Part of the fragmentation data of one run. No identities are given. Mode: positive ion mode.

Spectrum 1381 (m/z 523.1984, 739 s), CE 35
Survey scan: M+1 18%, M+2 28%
505.0531/35|374.6946/85|340.9581/270|330.3955/33|182.9438/612|165.0458/52|148.9548/1000|147.0662/32

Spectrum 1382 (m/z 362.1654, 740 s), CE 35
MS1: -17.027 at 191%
344.3800/30|302.1199/334|301.2220/230|283.1812/72|281.0466/125|266.0546/30|262.2704/108|261.0790/225|246.1417/133|232.2261/975|231.1407/1000|228.9805/60|217.2002/55|172.0978/31|170.9393/151|153.8451/30|143.1417/106

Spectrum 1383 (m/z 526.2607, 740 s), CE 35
509.6596/138|466.9991/117|461.7863/253|435.0560/124|428.2083/172|407.0248/80|366.3885/167|355.1155/1000|347.1826/508|334.0003/80|183.9687/216

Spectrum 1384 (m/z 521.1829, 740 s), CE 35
503.2432/58|385.0868/32|298.2137/44|296.2983/85|193.1106/42|176.8186/73|149.0264/1000

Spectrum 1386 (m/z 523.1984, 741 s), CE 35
374.9155/59|341.2758/119|330.7856/30|298.3687/35|183.0221/571|179.0961/63|165.0477/110|149.0013/1000

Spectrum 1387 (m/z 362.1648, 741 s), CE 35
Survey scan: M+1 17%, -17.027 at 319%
345.1103/110|326.9532/77|321.3947/63|302.2722/209|301.3230/379|283.0705/89|281.1128/62|273.9242/82|272.0221/62|262.1443/94|245.8568/62|232.2239/872|231.1110/1000|194.0403/77|182.8012/76|152.8846/84|143.8415/40|143.1259/62

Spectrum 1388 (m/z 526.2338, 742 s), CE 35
498.6525/188|428.1348/211|365.1797/1000|364.3378/186|355.3256/434|348.4250/125|347.2715/184|274.7666/284|183.0304/167|152.0283/98

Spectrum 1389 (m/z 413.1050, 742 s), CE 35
399.4616/184|395.3046/255|354.9815/38|352.9858/38|324.8572/116|316.0166/35|307.3500/50|304.2430/73|302.2640/67|285.9218/33|283.1436/206|247.8317/136|231.9864/77|230.9539/307|221.0531/1000|210.2407/37|205.1503/39|195.0834/37

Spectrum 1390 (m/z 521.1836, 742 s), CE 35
503.4745/300|463.5098/116|385.1482/101|354.9893/81|349.7791/86|341.2675/103|336.9438/109|269.0430/169|177.0715/70|148.9820/1000

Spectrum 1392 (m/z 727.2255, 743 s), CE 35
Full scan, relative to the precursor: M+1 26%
565.1316/1000|547.1636/379|546.3570/322|541.2024/753|505.2024/293|383.2356/820|382.1512/465

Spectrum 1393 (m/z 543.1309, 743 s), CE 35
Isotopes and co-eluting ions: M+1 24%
381.1525/1000|371.9071/49|371.0020/44|363.0944/101

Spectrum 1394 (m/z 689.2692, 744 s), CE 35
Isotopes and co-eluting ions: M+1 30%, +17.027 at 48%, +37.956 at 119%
608.0258/843|535.2092/589|527.2568/421|517.3772/630|516.7656/1000

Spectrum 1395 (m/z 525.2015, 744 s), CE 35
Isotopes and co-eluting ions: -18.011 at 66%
435.1854/106|427.9372/80|365.2524/1000|355.2303/234|347.2651/277|279.9732/45|265.1638/126|183.1021/58|181.2141/94|151.1026/67

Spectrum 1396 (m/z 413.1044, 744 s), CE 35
395.3543/108|394.3628/60|325.2760/36|316.0567/97|304.8481/43|290.2288/36|283.0592/91|282.2533/42|250.9279/34|250.2054/80|249.2178/46|247.9462/91|233.0244/36|231.8742/59|230.9144/486|221.0479/1000|157.9356/31|157.1198/34

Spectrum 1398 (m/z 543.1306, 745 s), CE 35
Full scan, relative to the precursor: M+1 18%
381.1217/1000|363.1506/78

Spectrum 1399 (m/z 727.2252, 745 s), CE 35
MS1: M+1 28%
578.2772/135|564.3931/960|554.7946/121|553.6370/708|384.1349/197|383.1875/1000|369.4195/242|325.1394/161|281.1233/251|253.1609/216

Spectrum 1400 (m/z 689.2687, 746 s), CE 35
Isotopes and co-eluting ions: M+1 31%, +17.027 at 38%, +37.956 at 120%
620.2672/41|617.3329/66|596.9551/54|527.1921/251|516.8143/1000|509.5415/40|436.7794/98|436.1417/665|428.2095/144|365.3571/38|348.2167/35|344.3592/88|275.0840/83|274.2057/67|265.7513/75|245.1794/50

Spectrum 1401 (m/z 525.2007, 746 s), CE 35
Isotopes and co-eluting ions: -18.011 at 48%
507.2466/497|444.3579/1000|434.7986/231|420.1824/277|362.8801/919|333.0817/491|325.1297/501|272.9947/381|261.1621/511

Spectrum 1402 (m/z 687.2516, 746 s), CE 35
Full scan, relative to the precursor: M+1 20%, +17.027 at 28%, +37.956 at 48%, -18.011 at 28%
670.2669/234|669.1104/923|520.9948/337|516.1437/1000|435.0616/287|399.3250/181|354.1201/102|312.1401/132

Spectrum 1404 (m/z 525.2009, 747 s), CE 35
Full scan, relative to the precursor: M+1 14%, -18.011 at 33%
405.1388/63|399.3781/74|363.7249/348|362.9465/1000|354.0402/815|349.2870/177|289.9931/63|181.1828/166|149.0865/150

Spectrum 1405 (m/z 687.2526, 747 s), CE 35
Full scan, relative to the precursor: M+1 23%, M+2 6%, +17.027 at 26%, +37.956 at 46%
668.4290/387|525.1616/857|515.9534/1000|504.9996/249|494.2036/368|486.2027/270|434.9360/641|385.1039/443|363.1907/245|344.3700/492

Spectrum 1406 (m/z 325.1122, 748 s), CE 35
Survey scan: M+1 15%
288.8101/98|269.2560/212|268.1261/1000|162.9293/119|144.9223/31

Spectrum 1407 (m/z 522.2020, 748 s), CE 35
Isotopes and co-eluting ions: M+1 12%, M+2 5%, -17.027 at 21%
504.5676/678|503.3775/230|468.4689/211|325.0217/1000

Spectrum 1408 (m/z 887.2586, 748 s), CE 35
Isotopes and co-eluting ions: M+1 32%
869.1660/1000|543.3628/704

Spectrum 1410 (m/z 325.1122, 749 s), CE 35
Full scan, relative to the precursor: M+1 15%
306.9561/112|288.8135/470|287.8385/36|270.9269/160|269.1725/168|268.1572/1000|259.0098/60|253.0355/44|212.1268/41|162.8826/530|144.9088/170|127.0172/80|97.0129/42

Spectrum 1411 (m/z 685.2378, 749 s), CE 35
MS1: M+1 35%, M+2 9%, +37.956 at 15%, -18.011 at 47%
668.4821/254|667.8632/95|667.1116/87|666.4518/513|648.5995/1000|523.4938/156|522.7252/629|505.0833/166|493.3571/415|374.7469/111|370.2048/179|344.8589/208|343.0370/126|336.9612/147

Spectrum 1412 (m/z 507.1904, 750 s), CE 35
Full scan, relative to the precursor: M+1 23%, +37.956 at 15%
345.1856/1000|325.2862/194|256.7799/309|183.1181/664|148.9689/202

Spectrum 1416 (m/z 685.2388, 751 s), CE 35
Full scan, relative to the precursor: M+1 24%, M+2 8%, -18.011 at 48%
668.3596/348|666.8809/1000|666.2061/490|648.8353/566|523.1129/463|522.4547/314|521.3511/135|504.7579/477|429.2787/502|344.7236/157|341.0446/209|325.1611/753

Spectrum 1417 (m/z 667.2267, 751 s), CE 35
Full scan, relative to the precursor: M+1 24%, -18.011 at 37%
649.1664/1000|648.5265/712|563.3186/316|487.0084/428|486.2992/606|343.2953/111|325.2487/404

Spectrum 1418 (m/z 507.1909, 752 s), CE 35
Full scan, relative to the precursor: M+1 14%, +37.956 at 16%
489.2508/530|375.3357/384|296.2350/212|282.1872/903|197.0733/271|182.9353/1000|158.8208/347

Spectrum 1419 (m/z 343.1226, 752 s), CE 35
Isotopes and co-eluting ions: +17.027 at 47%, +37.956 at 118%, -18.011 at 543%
326.0153/173|324.9880/1000|324.3257/267|314.3209/514|289.9050/44|285.3173/45|283.1581/99|277.1926/67|184.9854/36|180.8048/63|164.0529/42|162.8677/542|144.9163/87|127.8871/40|126.9889/76

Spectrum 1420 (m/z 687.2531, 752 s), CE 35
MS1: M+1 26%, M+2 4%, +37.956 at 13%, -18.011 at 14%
606.9448/222|569.3481/46|527.3291/34|517.3348/83|516.2443/1000|497.3257/38|436.0908/126|435.3114/797|354.2621/134|345.8983/34|345.2047/76|274.0504/53

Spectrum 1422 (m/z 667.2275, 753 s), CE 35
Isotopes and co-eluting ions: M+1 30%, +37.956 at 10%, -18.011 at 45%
648.9052/821|504.7803/126|486.9178/598|486.1473/169|485.4886/176|469.4410/63|450.3641/231|429.0969/85|342.7839/63|325.2444/1000

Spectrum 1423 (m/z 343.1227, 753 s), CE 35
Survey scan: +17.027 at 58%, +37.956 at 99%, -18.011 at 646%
326.0541/279|325.0569/1000|324.4045/687|315.3817/150|314.2794/487|297.2365/112|289.8360/57|288.9723/107|271.8794/48|270.9856/89|269.2300/57|258.1010/61|255.1102/62|235.0493/51|231.1724/81|164.0691/68|162.8465/705|122.9215/57

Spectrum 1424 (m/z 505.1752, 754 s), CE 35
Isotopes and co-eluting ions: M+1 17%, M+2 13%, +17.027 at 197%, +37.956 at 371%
487.2349/1000|414.9326/94|375.2488/104|355.0804/811|346.0255/135|345.3074/835|343.0052/94|259.1252/245|213.0472/332

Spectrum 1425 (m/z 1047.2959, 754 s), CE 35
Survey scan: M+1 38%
758.8973/1000

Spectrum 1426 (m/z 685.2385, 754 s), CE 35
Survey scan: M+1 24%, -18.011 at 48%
525.2813/1000|362.8879/664

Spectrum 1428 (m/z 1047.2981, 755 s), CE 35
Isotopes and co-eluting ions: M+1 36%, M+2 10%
974.3170/1000

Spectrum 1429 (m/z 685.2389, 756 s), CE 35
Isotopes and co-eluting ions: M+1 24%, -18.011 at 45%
668.0533/1000|525.3266/874|342.3950/972

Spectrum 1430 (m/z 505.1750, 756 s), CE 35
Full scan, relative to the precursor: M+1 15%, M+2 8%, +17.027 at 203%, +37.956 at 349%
487.3185/1000|469.1951/113|443.0895/66|391.1045/90|385.0100/60|383.1404/73|355.3192/164|345.0536/339|248.2126/112|247.2278/391|160.9613/48

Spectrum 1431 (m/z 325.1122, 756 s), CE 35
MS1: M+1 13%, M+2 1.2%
311.2694/86|309.0727/97|308.0109/172|298.2671/149|290.0282/190|289.1916/55|271.9898/76|270.1889/746|269.1225/1000|268.2684/267|253.9049/224|229.1154/70|215.0008/40|205.9481/109|163.9994/287|162.9604/152|145.8784/45

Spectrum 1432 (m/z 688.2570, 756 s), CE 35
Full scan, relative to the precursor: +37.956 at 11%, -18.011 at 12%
670.1854/96|607.1340/188|587.0018/75|531.3131/60|526.9266/108|525.7772/53|516.2346/1000|435.1180/357|379.1738/57|358.9622/96|355.2663/91|346.2975/32|325.8762/104|265.2130/113

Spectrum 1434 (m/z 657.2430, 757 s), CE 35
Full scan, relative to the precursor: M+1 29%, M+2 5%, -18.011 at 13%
638.8196/105|505.1241/379|494.8947/1000|477.1422/146|476.4854/177|447.1730/123|343.1273/289|314.9179/256

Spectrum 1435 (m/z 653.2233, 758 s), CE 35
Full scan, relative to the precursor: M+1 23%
589.3701/47|490.8245/1000|486.8358/31|473.1108/46|342.7521/183|338.9575/39|325.0375/683|311.0468/274|290.9818/34

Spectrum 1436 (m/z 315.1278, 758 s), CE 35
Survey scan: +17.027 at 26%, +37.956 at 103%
301.1675/47|300.1206/591|297.1644/1000|273.3292/187|271.2401/413|269.2291/143|241.1078/53|213.1094/31|205.1063/44|152.9078/202|140.9698/55|110.9815/31|98.9861/42

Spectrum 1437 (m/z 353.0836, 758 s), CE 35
350.3803/160|335.2186/1000|317.1859/149|311.2023/112|295.1781/504|289.1667/212|272.2028/103|265.2168/116|251.0215/100|246.7623/112|235.1281/68|227.0659/131|223.2291/297|219.1561/173|205.1118/918|203.1523/191|191.1410/156|113.0661/192

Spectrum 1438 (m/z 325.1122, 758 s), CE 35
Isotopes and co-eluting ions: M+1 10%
309.2360/181|307.9341/110|298.3606/100|289.8280/344|272.0163/131|270.2398/468|269.1765/1000|268.0332/187|253.8818/70|233.0153/70|215.1288/87|213.0678/31|207.1445/45|205.9734/39|163.9459/68|162.9731/148|145.1928/47

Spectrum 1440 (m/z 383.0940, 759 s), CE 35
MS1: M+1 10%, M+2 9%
365.1327/1000|364.2634/307|337.1860/911|321.3220/107|314.2316/68|307.0591/231|299.2728/86|286.1893/105|282.1049/529|279.0750/105|274.8492/363|261.2441/105|239.1183/192|221.0106/248

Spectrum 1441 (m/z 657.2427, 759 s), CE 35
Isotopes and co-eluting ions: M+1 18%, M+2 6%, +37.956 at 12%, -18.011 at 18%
639.0136/154|603.3249/87|540.4927/96|508.7335/97|494.9893/363|473.2573/63|374.6992/215|345.1520/103|315.0997/1000|296.7714/144

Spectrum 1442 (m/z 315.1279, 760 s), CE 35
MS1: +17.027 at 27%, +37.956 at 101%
301.2320/45|300.1472/733|297.1750/1000|296.2956/407|273.1797/153|271.0151/667|267.2819/121|255.2029/135|237.1927/82|225.0781/58|198.9363/101|195.0001/77|184.9361/66|182.9991/79|166.1040/79|164.8270/217|152.9538/446|145.0027/50

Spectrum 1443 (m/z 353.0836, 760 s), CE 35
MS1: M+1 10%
336.9102/81|335.1414/1000|317.0217/74|263.2567/155|227.0348/67|219.0794/147|205.0013/234|186.9626/99|175.2119/101|135.0271/227|133.0554/53

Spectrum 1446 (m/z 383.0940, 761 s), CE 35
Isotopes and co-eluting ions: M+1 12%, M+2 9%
364.9775/430|347.0117/128|339.1807/185|337.1761/695|329.0551/184|323.0453/330|317.0882/119|277.0688/297|275.1797/145|240.2102/107|237.0151/307|220.9030/1000|202.9574/160|200.8452/299|185.0731/164|180.9138/353|156.9105/170|122.8419/380

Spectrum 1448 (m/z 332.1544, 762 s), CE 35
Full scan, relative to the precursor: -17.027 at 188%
314.9504/1000|314.2372/332|295.6791/47|255.1072/36|169.9383/81|153.0046/354|117.0056/41

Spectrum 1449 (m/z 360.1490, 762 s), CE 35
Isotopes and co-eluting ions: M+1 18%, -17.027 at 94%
342.9976/56|342.3787/53|324.9977/1000|162.9808/67

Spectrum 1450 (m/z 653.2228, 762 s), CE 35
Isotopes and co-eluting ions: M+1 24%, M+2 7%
635.0861/51|491.5836/50|490.8108/1000|486.9318/113|459.0712/83|450.7620/80|448.8957/103|403.0735/58|339.2502/439|338.0128/62|324.9263/618|324.2572/72|314.1617/48|311.1403/263|309.0312/140|289.0153/65|279.2369/46|246.9631/59

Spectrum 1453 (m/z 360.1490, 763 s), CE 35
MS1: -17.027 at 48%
324.9960/1000|324.3622/138|162.8174/92|153.1166/42

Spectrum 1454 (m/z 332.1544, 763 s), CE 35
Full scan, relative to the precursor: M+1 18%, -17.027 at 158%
314.6908/1000|313.6579/192|241.0100/49|153.0151/401

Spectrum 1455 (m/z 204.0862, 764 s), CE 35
187.0436/147|186.0339/559|167.9577/1000|161.9503/59|157.9857/92|156.0587/260|147.0869/39|145.0220/393|143.9221/306|137.9359/180|127.0121/61|126.0078/535|113.9147/654|97.0006/50|95.9087/165|84.9107/110|83.9599/55|59.9237/370

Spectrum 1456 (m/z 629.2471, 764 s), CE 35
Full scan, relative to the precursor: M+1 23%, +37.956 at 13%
611.0450/188|550.9767/74|543.5629/91|527.3926/303|497.4692/55|484.9781/59|447.3619/474|416.8922/61|351.0528/60|314.9796/1000|297.0024/233|287.2195/284|284.9487/328|190.8242/157

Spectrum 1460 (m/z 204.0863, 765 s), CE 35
187.0804/78|186.0159/710|168.0298/1000|162.0905/127|158.0508/85|155.9786/218|150.0383/85|145.0366/427|143.9347/308|138.0044/269|132.9188/36|126.8961/82|125.9047/546|114.0002/638|97.0041/31|95.9544/217|83.9075/88|59.9980/451

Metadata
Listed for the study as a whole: Petroselinum crispum, blank sample
MS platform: LTQ-FT (Thermo Fisher Scientific)
Sample: organism: Petroselinum crispum; treatment: greenhouse grown, 15N labeled; cultivar: Paramount
Study: LC-MS analysis of parsley
Repository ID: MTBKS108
